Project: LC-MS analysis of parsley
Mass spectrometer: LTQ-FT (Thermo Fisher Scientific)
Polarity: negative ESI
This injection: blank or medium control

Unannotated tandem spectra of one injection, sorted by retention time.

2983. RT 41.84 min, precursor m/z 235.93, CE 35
strong (>30%): 145.96
medium (5-30%): 191.77 217.08
weak (<5%): 218.21

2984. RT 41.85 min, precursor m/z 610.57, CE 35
strong (>30%): 255.06 302.31 521.09 564.10 567.31 572.88 574.08 577.84 593.27 610.76
medium (5-30%): 453.23 454.23 518.17 522.79 549.07 552.91 590.67 592.47 603.06

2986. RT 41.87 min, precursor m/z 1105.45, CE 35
strong (>30%): 894.45 991.16 1021.79 1086.19 1095.36
medium (5-30%): 1045.78 1083.66

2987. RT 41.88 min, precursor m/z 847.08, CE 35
strong (>30%): 604.97 619.62 754.80 800.63
medium (5-30%): 738.49 777.24 792.75 806.58 828.80
weak (<5%): 784.91

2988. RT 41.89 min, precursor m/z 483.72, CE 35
strong (>30%): 415.88 440.33 448.13 464.93 465.87 474.17
medium (5-30%): 309.15 338.07 339.21 399.06 409.06 411.18 414.01 414.90 422.22 436.90 438.19 439.05 446.84 460.54 463.19 483.90

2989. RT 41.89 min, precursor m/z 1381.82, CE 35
strong (>30%): 1337.96 1350.89

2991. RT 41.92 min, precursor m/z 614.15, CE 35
strong (>30%): 567.86 596.93 605.29
medium (5-30%): 340.49 513.02 549.81 559.23 568.55 587.68 595.66
weak (<5%): 581.57

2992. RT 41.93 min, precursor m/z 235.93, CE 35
strong (>30%): 145.86
medium (5-30%): 191.91
weak (<5%): 101.86 147.97

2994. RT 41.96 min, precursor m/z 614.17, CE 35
strong (>30%): 526.02 567.62 568.94 595.76
medium (5-30%): 524.12 524.88 552.85 569.95

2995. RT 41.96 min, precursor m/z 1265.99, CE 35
strong (>30%): 1006.13 1106.14
medium (5-30%): 1243.30

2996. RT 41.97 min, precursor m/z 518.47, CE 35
strong (>30%): 399.18 450.93 471.80 472.86 475.03 500.33 509.48
medium (5-30%): 215.22 327.88 413.23 418.02 427.83 429.15 434.02 441.94 469.96 482.22 501.14 518.10
weak (<5%): 501.76

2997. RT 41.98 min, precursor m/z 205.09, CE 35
strong (>30%): 187.11
